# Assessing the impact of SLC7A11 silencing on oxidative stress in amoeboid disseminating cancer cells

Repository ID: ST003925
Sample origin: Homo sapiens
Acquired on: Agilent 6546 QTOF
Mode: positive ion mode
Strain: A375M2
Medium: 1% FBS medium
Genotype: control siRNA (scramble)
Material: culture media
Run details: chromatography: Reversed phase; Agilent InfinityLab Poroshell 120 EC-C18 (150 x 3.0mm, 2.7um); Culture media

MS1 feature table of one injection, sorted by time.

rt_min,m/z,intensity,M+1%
6.47,270.044,7.3e3,-
6.47,319.019,5.6e3,-
6.47,387.921,5.5e3,-
6.49,327.981,1.9e4,25
6.49,124.023,1.0e4,-
6.49,686.909,8.7e3,-
6.49,252.142,6.3e3,-
6.49,563.883,6.0e3,-
6.49,349.963,5.8e3,-
6.49,106.013,5.4e3,-
6.50,297.037,3.5e4,14
6.50,121.990,2.9e4,-
6.50,174.012,2.7e4,-
6.50,381.905,2.2e4,-
6.50,494.981,1.5e4,16
6.50,198.023,1.2e4,-
6.50,327.065,1.1e4,33
6.50,410.102,9.8e3,35
6.50,541.900,9.4e3,-
6.50,428.131,8.1e3,-
6.50,510.947,7.2e3,-
6.50,269.042,7.2e3,-
6.50,555.120,7.0e3,35
6.50,459.013,6.1e3,-
6.50,325.036,5.3e3,-
6.52,167.996,3.4e4,-
6.52,426.079,2.6e4,21
6.52,365.939,2.2e4,13
6.52,457.023,9.4e3,38
6.52,343.042,9.0e3,29
6.52,557.866,7.6e3,-
6.52,189.049,6.7e3,-
6.52,251.032,6.0e3,-
6.52,359.930,5.9e3,-
6.52,639.989,5.9e3,-
6.52,653.019,5.9e3,-
6.52,281.060,5.8e3,-
6.54,439.110,2.3e4,21
6.54,519.921,1.7e4,-
6.54,102.054,9.2e3,-
6.54,152.018,8.7e3,-
6.54,170.029,6.8e3,-
6.54,235.054,5.4e3,-
6.55,214.001,1.3e4,-
6.55,423.133,1.0e4,-
6.55,461.092,8.0e3,-
6.55,215.101,6.6e3,-
6.55,132.053,5.8e3,-
6.55,509.015,5.2e3,-
6.57,699.945,8.1e3,-
6.57,104.106,6.3e3,-
6.57,169.105,5.6e3,-
6.57,144.047,5.2e3,-
6.60,252.863,5.3e3,-
6.62,276.093,1.9e4,25
6.62,151.047,5.8e3,-
6.64,220.068,9.3e3,-
6.64,298.868,5.7e3,-
6.65,196.916,7.0e3,-
6.65,646.028,5.2e3,-
6.67,523.979,1.5e4,23
6.67,699.941,9.4e3,20
6.67,705.956,9.4e3,-
6.67,246.933,7.3e3,-
6.69,249.053,1.4e4,-
6.69,465.205,9.3e3,-
6.69,271.124,8.8e3,-
6.69,124.036,7.4e3,-
6.70,277.078,3.4e4,-
6.70,661.994,2.7e4,-
6.70,150.054,2.2e4,-
6.70,286.174,1.5e4,-
6.70,683.974,1.3e4,22
6.70,249.083,1.1e4,-
6.70,244.127,7.6e3,-
6.70,112.050,6.9e3,-
6.70,118.085,6.5e3,-
6.70,138.054,5.9e3,-
6.70,646.019,5.8e3,-
6.70,408.036,5.7e3,-
6.72,128.070,3.6e4,9
6.72,131.052,3.3e4,-
6.72,130.056,3.1e4,12
6.72,254.112,2.1e4,-
6.72,470.055,1.6e4,32
6.72,139.086,1.0e4,-
6.72,795.092,8.9e3,40
6.72,472.045,8.9e3,-
6.72,250.102,8.3e3,-
6.72,112.039,8.0e3,-
6.72,933.108,7.8e3,-
6.72,514.028,7.5e3,-
6.72,150.076,7.3e3,-
6.72,101.070,7.0e3,-
6.74,757.146,2.7e4,32
6.74,182.043,1.9e4,-
6.74,587.198,1.5e4,31
6.74,136.038,1.1e4,-
6.74,157.096,1.1e4,-
6.74,167.080,1.0e4,-
6.74,779.125,9.8e3,48
6.74,852.297,7.2e3,38
6.74,955.088,7.1e3,29
6.74,785.141,6.4e3,37
6.74,370.152,5.7e3,-
6.75,123.067,2.8e4,-
6.75,508.013,2.7e4,-
6.75,492.046,1.5e4,19
6.75,107.072,1.4e4,-
6.75,105.044,1.3e4,-
6.75,253.078,1.2e4,-
6.75,603.166,1.1e4,32
6.75,153.081,1.1e4,-
6.75,108.043,1.1e4,-
6.75,213.086,1.1e4,-
6.75,122.059,1.0e4,-
6.75,266.079,1.0e4,-
6.75,137.046,9.9e3,-
6.75,668.010,8.6e3,-
6.75,763.159,8.2e3,33
6.75,317.089,7.9e3,-
6.75,540.157,7.0e3,-
6.75,801.108,5.2e3,-
6.77,231.096,3.7e4,14
6.77,241.153,3.3e4,15
6.77,153.040,1.1e4,-
6.77,111.054,1.1e4,-
6.77,445.005,9.9e3,-
6.77,110.034,7.3e3,-
6.79,314.180,2.2e4,16
6.79,164.081,1.7e4,-
6.79,136.086,1.7e4,-
6.79,120.055,1.7e4,-
6.79,108.055,1.3e4,-
6.79,495.031,9.9e3,-
6.79,202.179,9.2e3,-
6.79,207.123,8.3e3,-
6.79,263.112,7.9e3,-
6.79,529.995,7.7e3,-
6.79,574.218,6.4e3,-
6.79,135.054,5.2e3,-
6.80,204.133,2.3e4,-
6.80,139.049,9.5e3,-
6.80,138.101,6.9e3,-
6.82,441.162,1.4e4,33
6.82,112.086,9.6e3,-
6.82,613.156,7.3e3,-
6.82,514.074,6.3e3,-
6.82,635.135,5.2e3,-
6.84,322.146,3.4e4,-
6.84,256.175,1.6e4,23
6.84,175.117,1.5e4,-
6.84,325.086,1.1e4,-
6.84,200.075,1.0e4,-
6.84,142.085,8.1e3,-
6.84,116.070,7.8e3,-
6.84,213.121,7.7e3,-
6.84,224.101,6.6e3,-
6.84,344.128,6.3e3,-
6.85,197.127,3.4e4,13
6.85,367.992,2.7e4,18
6.85,158.091,1.7e4,-
6.85,258.143,1.6e4,-
6.85,308.064,1.2e4,-
6.85,610.805,1.0e4,-
6.85,174.122,8.9e3,-
6.85,174.110,8.3e3,-
6.85,169.132,7.8e3,-
6.85,521.066,6.7e3,-
6.85,254.159,6.5e3,-
6.85,332.022,6.0e3,-
6.85,114.102,5.6e3,-
6.87,412.861,3.0e4,-
6.87,216.053,2.7e4,-
6.87,499.085,2.6e4,20
6.87,456.824,1.2e4,-
6.87,383.958,1.2e4,-
6.87,389.974,9.3e3,-
6.87,307.146,7.5e3,-
6.87,632.786,7.2e3,-
6.87,438.239,7.0e3,-
6.87,521.972,6.8e3,-
6.87,471.020,6.2e3,-
6.89,176.065,2.6e4,-
6.89,416.258,2.5e4,39
6.89,477.104,2.0e4,21
6.89,330.033,1.7e4,28
6.89,202.923,1.6e4,-
6.89,301.075,1.4e4,18
6.89,352.015,1.3e4,-
6.89,454.217,1.2e4,33
6.89,285.176,1.2e4,-
6.89,463.115,1.1e4,-
6.89,543.954,9.9e3,-
6.89,399.108,9.8e3,-
6.89,153.021,8.9e3,-
6.89,565.935,8.7e3,-
6.89,476.198,8.6e3,-
6.89,426.152,8.3e3,-
6.89,515.050,6.6e3,-
